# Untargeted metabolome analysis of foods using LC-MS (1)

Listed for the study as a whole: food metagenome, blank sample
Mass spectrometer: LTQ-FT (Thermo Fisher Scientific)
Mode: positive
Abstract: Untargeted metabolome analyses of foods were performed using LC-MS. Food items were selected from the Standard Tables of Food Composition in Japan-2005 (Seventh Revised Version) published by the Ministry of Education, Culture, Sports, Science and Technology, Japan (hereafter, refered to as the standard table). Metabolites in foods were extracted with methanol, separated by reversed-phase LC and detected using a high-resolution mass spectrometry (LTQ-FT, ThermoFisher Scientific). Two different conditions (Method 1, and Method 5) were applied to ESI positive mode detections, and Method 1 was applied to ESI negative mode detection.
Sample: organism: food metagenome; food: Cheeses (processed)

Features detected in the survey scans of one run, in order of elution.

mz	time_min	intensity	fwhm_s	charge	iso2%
961.526	54.77	6.3e4	42	-	-
1046.072	54.84	6.4e5	19	1	-
1045.819	54.84	4.8e5	19	2	-
1046.574	54.84	3.6e5	19	-	-
1045.568	54.84	2.5e5	19	-	-
1016.044	54.84	1.6e5	19	2	-
1354.392	54.84	1.5e5	24	-	-
1016.291	54.84	1.3e5	15	1	-
1039.298	54.84	8.5e4	29	-	-
1120.615	54.84	7.8e4	31	-	-
959.672	54.84	7.8e4	19	-	-
1011.803	54.84	7.5e4	33	-	-
1280.021	54.84	7.0e4	31	-	-
995.017	54.84	4.9e4	25	-	-
1307.401	54.89	1.1e6	19	-	-
980.805	54.89	1.1e6	23	-	-
1307.077	54.89	9.7e5	19	-	-
980.554	54.89	9.0e5	23	2	-
1307.730	54.89	8.2e5	19	-	-
981.306	54.89	5.3e5	19	-	-
1365.447	54.89	2.7e5	18	-	-
1024.065	54.89	2.6e5	19	2	-
1038.798	54.89	1.8e5	28	-	-
765.371	54.89	1.5e5	23	2	-
1015.551	54.89	7.2e4	32	-	-
980.303	54.94	4.3e5	19	-	-
1024.312	54.94	4.1e5	12	2	-
1038.544	54.94	1.6e5	15	2	-
1023.816	54.94	1.3e5	16	-	-
583.316	54.94	9.4e4	22	-	-
984.551	54.94	3.7e4	22	-	-
866.473	55.02	5.6e5	18	2	-
1186.648	55.02	2.1e5	21	2	-
1010.804	55.02	1.7e5	43	-	-
791.096	55.02	1.4e5	21	3	-
1039.044	55.02	1.3e5	38	-	-
847.445	55.02	9.0e4	18	-	-
1038.294	55.02	6.5e4	23	-	-
1276.360	55.02	4.3e4	38	-	-
610.561	55.02	3.7e4	105	-	-
761.403	55.09	5.7e5	18	2	-
1010.553	55.09	1.5e5	44	-	-
1052.554	55.09	9.7e4	108	-	-
846.932	55.09	8.3e4	25	-	-
991.800	55.09	7.2e4	34	-	-
798.932	55.09	6.7e4	14	-	-
1010.304	55.09	6.5e4	43	-	-
988.802	55.09	6.2e4	38	2	-
808.435	55.09	4.6e4	20	-	-
894.984	55.14	5.0e5	14	2	-
1066.562	55.14	7.8e4	20	-	-
956.771	55.14	3.9e4	15	-	-
957.038	55.14	3.6e4	28	-	-
910.434	55.19	2.8e5	20	1	23
1302.353	55.19	1.9e5	24	-	-
977.016	55.19	1.9e5	20	-	-
976.763	55.19	1.6e5	20	2	-
989.034	55.19	1.3e5	24	-	-
976.512	55.19	7.9e4	20	-	-
989.290	55.19	5.5e4	37	-	-
573.273	55.19	3.6e4	17	-	-
643.345	55.26	5.8e5	21	2	-
1302.699	55.26	2.2e5	24	-	-
1302.023	55.26	1.7e5	15	-	-
720.291	55.26	8.8e4	20	1	-
632.853	55.26	6.7e4	21	-	-
1459.754	55.26	4.9e4	17	-	-
972.512	55.35	3.7e5	28	3	-
924.505	55.35	9.7e4	27	2	-
978.519	55.35	9.3e4	20	-	-
1041.589	55.35	8.5e4	18	-	-
1013.304	55.35	8.5e4	22	2	-
1286.694	55.35	8.4e4	20	-	-
1458.769	55.35	7.7e4	24	-	-
1459.260	55.35	6.1e4	28	-	-
974.522	55.35	3.6e4	22	-	-
783.771	55.43	1.2e5	30	3	-
1313.723	55.43	8.0e4	17	-	-
1013.049	55.43	7.6e4	25	2	-
969.503	55.43	5.8e4	23	2	-
1038.561	55.49	1.1e5	40	-	-
1175.157	55.49	1.1e5	21	2	-
1038.311	55.49	5.2e4	29	-	-
1214.155	55.56	4.3e5	20	2	-
809.773	55.56	3.8e5	25	3	-
540.251	55.56	3.4e5	20	2	-
773.444	55.56	2.8e5	17	2	-
719.867	55.56	1.9e5	20	2	-
1096.515	55.56	1.5e5	34	1	-
1275.689	55.56	1.1e5	56	-	-
878.431	55.56	1.0e5	21	-	-
697.377	55.56	1.0e5	17	2	-
1223.668	55.56	8.6e4	17	-	-
1005.284	55.56	6.9e4	20	-	-
1222.679	55.56	6.2e4	31	-	-
1184.164	55.56	5.1e4	27	2	-
1079.496	55.63	5.2e5	20	1	-
1152.880	55.63	1.7e5	16	-	-
1152.629	55.63	1.1e5	20	-	-
1005.045	55.63	8.0e4	20	2	-
1246.646	55.63	6.9e4	17	-	-
1256.643	55.63	3.9e4	26	-	-
1095.632	55.63	3.0e4	29	-	-
1026.794	55.70	1.7e5	18	2	-
1027.042	55.70	1.4e5	26	2	-
1026.549	55.70	7.0e4	14	-	-
614.739	55.70	6.5e4	47	-	-
1256.995	55.70	6.0e4	16	-	-
854.431	55.70	5.3e4	20	-	-
845.077	55.70	2.9e4	48	-	-
1106.595	55.70	2.5e4	31	-	-
851.415	55.76	2.8e5	18	2	-
843.433	55.76	2.2e5	20	2	-
607.347	55.76	1.3e5	13	-	-
1057.548	55.76	1.2e5	18	-	-
561.797	55.76	8.3e4	26	2	-
690.558	55.76	8.0e4	58	-	-
832.650	55.76	7.9e4	16	-	-
1100.541	55.76	7.8e4	14	-	-
750.202	55.76	5.6e4	80	-	-
516.970	55.76	5.3e4	52	-	-
915.491	55.76	5.1e4	10	-	-
1381.016	55.76	3.9e4	36	-	-
1157.616	55.82	8.7e5	20	-	-
1157.849	55.82	7.5e5	20	-	-
1157.389	55.82	6.3e5	24	-	-
1158.085	55.82	5.9e5	20	-	-
859.403	55.82	4.8e5	20	2	-
849.473	55.82	1.5e5	20	2	-
858.903	55.82	8.2e4	20	-	-
967.438	55.82	6.9e4	51	-	-
560.318	55.82	5.8e4	73	-	-
1120.606	55.82	5.5e4	50	-	-
840.442	55.82	4.2e4	32	-	-
518.460	55.82	3.6e4	54	-	-
839.158	55.82	3.5e4	35	-	-
943.501	55.87	5.0e5	23	3	-
1324.402	55.87	4.5e5	16	-	-
1325.041	55.87	3.9e5	19	-	-
993.791	55.87	3.6e5	23	-	-
977.288	55.87	1.7e5	19	-	-
977.036	55.87	1.5e5	16	2	-
993.294	55.87	1.5e5	16	-	-
1298.684	55.87	1.0e5	23	-	-
1414.746	55.87	7.7e4	16	2	-
846.077	55.87	3.9e4	69	-	-
520.713	55.87	2.9e4	35	-	-
993.541	55.93	3.0e5	23	2	-
994.291	55.93	2.0e5	23	-	-
649.845	55.93	1.9e5	23	2	-
1330.400	55.93	1.2e5	23	-	-
949.844	55.93	1.0e5	19	-	-
1302.048	55.93	7.4e4	39	3	-
976.786	55.93	5.9e4	16	-	-
832.113	55.93	5.7e4	36	-	-
923.167	55.93	4.7e4	12	-	-
1254.670	55.93	4.3e4	28	-	-
863.936	55.96	8.1e5	20	2	-
696.866	55.96	2.2e5	24	-	-
830.766	55.96	1.7e5	23	3	-
872.449	55.96	1.3e5	20	2	-
1245.647	55.96	1.1e5	24	2	-
1024.558	55.96	8.4e4	20	-	-
1024.069	55.96	5.6e4	17	-	-
939.501	55.96	4.3e4	16	-	-
683.858	56.09	1.0e5	20	2	-
1044.584	56.09	5.4e4	29	-	-
1141.130	56.15	2.4e5	24	2	-
1043.817	56.15	1.9e5	16	-	-
761.088	56.15	1.8e5	24	3	-
1043.567	56.15	1.4e5	24	2	-
1044.322	56.15	1.1e5	20	-	-
1149.639	56.15	8.1e4	16	2	-
690.538	56.15	6.4e4	39	-	-
1101.819	56.15	6.2e4	19	-	-
351.192	56.15	4.8e4	20	-	-
789.182	56.15	4.1e4	39	-	-
747.089	56.15	3.5e4	27	-	-
966.121	56.15	2.2e4	31	-	-
1091.583	56.22	7.5e5	23	-	-
1096.340	56.22	2.1e5	23	-	-
1096.091	56.22	1.7e5	23	2	-
1096.847	56.22	1.1e5	27	-	-
1105.567	56.22	8.3e4	19	-	-
1105.319	56.22	8.0e4	19	2	-
1097.827	56.22	5.9e4	27	-	-
632.853	56.22	5.7e4	22	-	-
1124.107	56.22	4.6e4	26	-	-
1100.597	56.22	4.3e4	26	-	-
728.394	56.22	3.4e4	19	-	-
1032.808	56.30	8.9e4	23	2	-
1282.378	56.30	8.1e4	27	-	-
1021.806	56.30	8.1e4	19	2	-
1032.558	56.30	7.5e4	23	-	-
963.022	56.30	6.9e4	18	-	-
678.354	56.30	5.7e4	15	2	-
843.090	56.30	5.2e4	60	-	-
966.876	56.30	4.0e4	32	-	-
851.382	56.30	3.8e4	15	-	-
1283.023	56.36	2.5e5	23	1	-
1282.695	56.36	2.2e5	22	1	-
1283.359	56.36	1.9e5	22	-	-
962.261	56.36	1.4e5	27	2	-
1022.057	56.36	8.9e4	18	2	-
1288.703	56.36	6.5e4	31	-	-
1289.044	56.36	5.1e4	32	-	-
726.395	56.36	4.6e4	19	-	-
1114.098	56.36	2.8e4	39	-	-
1010.569	56.40	3.6e5	18	1	19
505.787	56.40	2.9e5	18	2	-
989.558	56.40	3.9e4	19	-	-
1048.269	56.40	3.6e4	13	-	-
1013.563	56.40	2.2e4	24	-	-
962.519	56.47	1.1e5	31	-	-
933.516	56.47	4.6e4	21	-	-
989.306	56.47	3.7e4	16	-	-
1289.381	56.47	3.4e4	18	-	-
1018.805	56.47	3.1e4	15	-	-
932.009	56.52	1.0e5	19	-	-
621.673	56.52	8.6e4	16	3	-
1082.582	56.52	7.6e4	26	2	-
1082.840	56.52	7.4e4	30	-	-
804.122	56.52	6.9e4	24	-	-
1153.619	56.52	6.8e4	27	-	-
1053.561	56.52	4.6e4	48	-	-
1083.350	56.52	4.2e4	26	-	-
1018.560	56.52	3.0e4	18	-	-
622.673	56.52	2.5e4	16	-	-
1109.072	56.52	2.1e4	33	-	-
787.453	56.60	5.4e4	17	-	-
1090.633	56.60	5.2e4	26	-	-
727.088	56.60	2.7e4	23	3	-
1055.562	56.60	1.7e4	27	-	-
1107.827	56.67	2.0e5	26	-	-
1107.581	56.67	1.4e5	22	2	-
1108.332	56.67	1.3e5	19	-	-
812.528	56.67	7.7e4	23	-	-
1107.330	56.67	6.7e4	22	-	-
1199.618	56.67	4.4e4	14	-	-
600.312	56.67	3.7e4	22	-	-
1082.319	56.67	2.4e4	22	-	-
1028.064	56.67	2.0e4	18	2	-
649.844	56.75	1.8e5	23	2	-
1299.702	56.75	7.8e4	23	-	-
937.850	56.75	6.1e4	22	3	-
975.762	56.75	5.7e4	22	-	-
975.513	56.75	5.3e4	22	2	-
677.844	56.75	3.6e4	31	-	-
1061.078	56.75	3.2e4	31	-	-
697.383	56.75	2.8e4	23	-	-
1300.346	56.84	1.1e5	18	3	-
639.860	56.84	7.5e4	22	2	-
1124.100	56.84	5.5e4	29	-	-
749.731	56.84	4.2e4	18	3	-
715.348	56.90	3.6e5	22	2	-
1087.596	56.90	2.5e5	21	1	-
1087.345	56.90	1.8e5	21	2	-
295.144	56.90	1.6e5	26	1	-
1088.100	56.90	1.4e5	26	-	-
1087.088	56.90	8.9e4	24	-	-
1131.100	56.90	6.5e4	21	-	-
1071.577	56.90	4.4e4	17	2	-
1279.724	56.90	4.1e4	30	1	-
723.866	56.90	3.0e4	17	-	-
656.851	56.90	2.1e4	19	-	-
1095.587	56.97	2.0e5	21	2	-
1095.337	56.97	1.5e5	16	2	-
864.982	56.97	6.3e4	16	2	-
823.464	57.03	7.9e5	19	2	-
831.979	57.03	1.4e5	19	2	-
1049.064	57.03	5.4e4	15	2	-
1048.815	57.03	4.7e4	15	2	-
1078.102	57.03	3.1e4	35	-	-
764.882	57.03	2.8e4	15	-	-
1001.512	57.03	2.3e4	19	-	-
920.473	57.10	3.7e5	23	2	-
928.985	57.10	1.2e5	23	2	-
910.483	57.10	5.0e4	15	-	-
1027.820	57.10	3.6e4	33	-	-
924.498	57.10	2.3e4	15	-	-
1028.316	57.10	2.1e4	42	-	-
1078.353	57.10	2.1e4	23	-	-
613.986	57.10	2.1e4	28	3	-
1079.615	57.15	8.1e5	20	1	22
540.311	57.15	5.3e5	20	2	-
1096.641	57.15	2.0e5	20	1	-
567.270	57.15	4.6e4	20	2	-
997.565	57.15	3.5e4	19	-	-
559.286	57.15	2.8e4	15	-	-
1101.596	57.22	3.4e5	20	1	26
854.959	57.22	3.7e4	16	2	-
812.795	57.22	2.7e4	15	3	-
985.030	57.28	3.5e4	20	-	-
1142.601	57.36	1.0e5	21	1	-
571.803	57.36	8.3e4	21	2	-
604.680	57.36	2.9e4	26	-	-
651.019	57.36	2.3e4	28	-	-
1000.527	57.43	2.7e5	30	-	-
1333.701	57.51	4.9e5	26	-	-
1333.384	57.51	4.5e5	26	-	-
1000.276	57.51	2.3e5	30	2	-
1001.029	57.51	1.6e5	30	-	-
1000.029	57.51	1.2e5	30	-	-
1339.066	57.51	1.0e5	26	-	-
1197.148	57.51	3.3e4	29	-	-
846.054	57.51	2.6e4	29	-	-
1385.103	57.57	1.1e6	21	-	-
1334.023	57.57	4.3e5	22	-	-
1188.629	57.57	1.6e5	22	2	-
690.040	57.57	1.3e5	21	-	-
792.753	57.57	1.1e5	25	3	-
689.374	57.57	9.5e4	21	-	-
1044.296	57.57	8.6e4	28	2	-
1040.546	57.57	7.6e4	25	-	-
460.045	57.57	7.4e4	21	-	-
690.207	57.57	7.3e4	21	-	-
1044.039	57.57	5.7e4	21	2	-
750.200	57.57	5.5e4	32	-	-
789.192	57.57	5.0e4	45	-	-
560.321	57.57	4.5e4	32	-	-
959.672	57.57	4.0e4	21	-	-
1039.066	57.64	2.6e5	25	2	-
1038.816	57.64	2.5e5	25	2	-
1048.292	57.64	1.8e5	25	2	-
710.726	57.64	1.7e5	21	3	-
1048.039	57.64	1.6e5	21	2	-
1038.562	57.64	1.2e5	25	-	-
1065.582	57.64	1.1e5	16	2	-
519.210	57.64	5.2e4	30	-	-
962.240	57.64	5.0e4	44	-	-
516.971	57.64	4.7e4	35	-	-
1041.051	57.64	4.6e4	20	-	-
748.641	57.64	3.8e4	37	-	-
1001.527	57.64	3.6e4	35	-	-
518.837	57.64	2.9e4	31	-	-
613.687	57.64	2.9e4	37	-	-
1052.069	57.64	2.6e4	35	-	-
939.500	57.72	6.8e4	20	3	-
764.886	57.72	4.2e4	28	2	-
562.071	57.72	3.7e4	48	-	-
977.499	57.90	2.5e5	19	1	21
994.526	57.90	8.9e4	15	1	-
385.176	57.90	8.0e4	22	1	-
489.252	57.90	7.6e4	19	2	-
1123.122	57.90	6.8e4	24	2	-
749.083	57.90	5.4e4	19	3	-
1096.582	57.90	3.3e4	14	-	-
731.385	57.90	2.6e4	15	-	-
1096.073	57.94	6.1e4	21	-	-
1064.029	57.94	3.1e4	28	-	-
923.011	57.94	2.7e4	19	-	-
789.154	57.94	2.4e4	27	-	-
1050.048	58.02	2.4e5	22	-	-
845.432	58.02	8.9e4	19	1	-
1054.565	58.02	6.3e4	21	1	-
979.024	58.02	2.9e4	21	-	-
836.430	58.02	2.7e4	19	-	-
1050.554	58.08	5.9e5	19	2	-
1050.303	58.08	4.7e5	22	2	-
1054.808	58.08	6.7e4	30	-	-
970.007	58.08	6.2e4	19	2	-
1055.046	58.08	5.1e4	16	-	-
1051.798	58.08	4.9e4	24	-	-
640.362	58.08	2.0e4	19	-	-
920.473	58.12	2.0e5	17	2	-
673.844	58.12	2.6e4	33	2	-
1056.305	58.12	1.8e4	22	-	-
928.985	58.16	5.9e4	20	2	-
613.982	58.16	1.8e4	13	-	-
1039.552	58.24	2.1e4	30	2	-
1043.794	58.24	2.0e4	19	-	-
1073.830	58.30	7.7e4	22	-	-
1073.583	58.30	6.4e4	14	2	-
1074.339	58.30	4.3e4	22	-	-
996.036	58.30	4.2e4	24	-	-
995.783	58.30	3.6e4	16	2	-
1073.328	58.30	3.5e4	16	-	-
1328.044	58.30	3.1e4	19	-	-
996.532	58.30	2.1e4	41	-	-
1089.561	58.30	2.0e4	11	-	-
1044.051	58.30	2.0e4	19	-	-
996.771	58.30	1.9e4	14	-	-
749.387	58.35	4.5e5	22	1	12
1030.319	58.35	3.3e5	19	1	-
1030.067	58.35	2.9e5	19	2	-
1373.428	58.35	2.4e5	19	-	-
1030.822	58.35	2.0e5	19	-	-
1029.815	58.35	1.1e5	19	-	-
780.429	58.35	5.6e4	19	1	-
766.413	58.35	3.8e4	25	-	-
1230.335	58.35	2.4e4	25	3	-
562.949	58.35	2.4e4	120	-	-
1328.386	58.35	2.1e4	17	-	-
810.107	58.35	1.9e4	20	3	-
771.367	58.39	9.7e4	22	1	-
1025.051	58.39	1.8e4	17	-	-
747.085	58.39	1.7e4	207	-	-
962.251	58.44	1.9e4	27	-	-
1024.796	58.48	1.9e4	27	-	-
1145.107	58.53	1.3e5	19	2	-
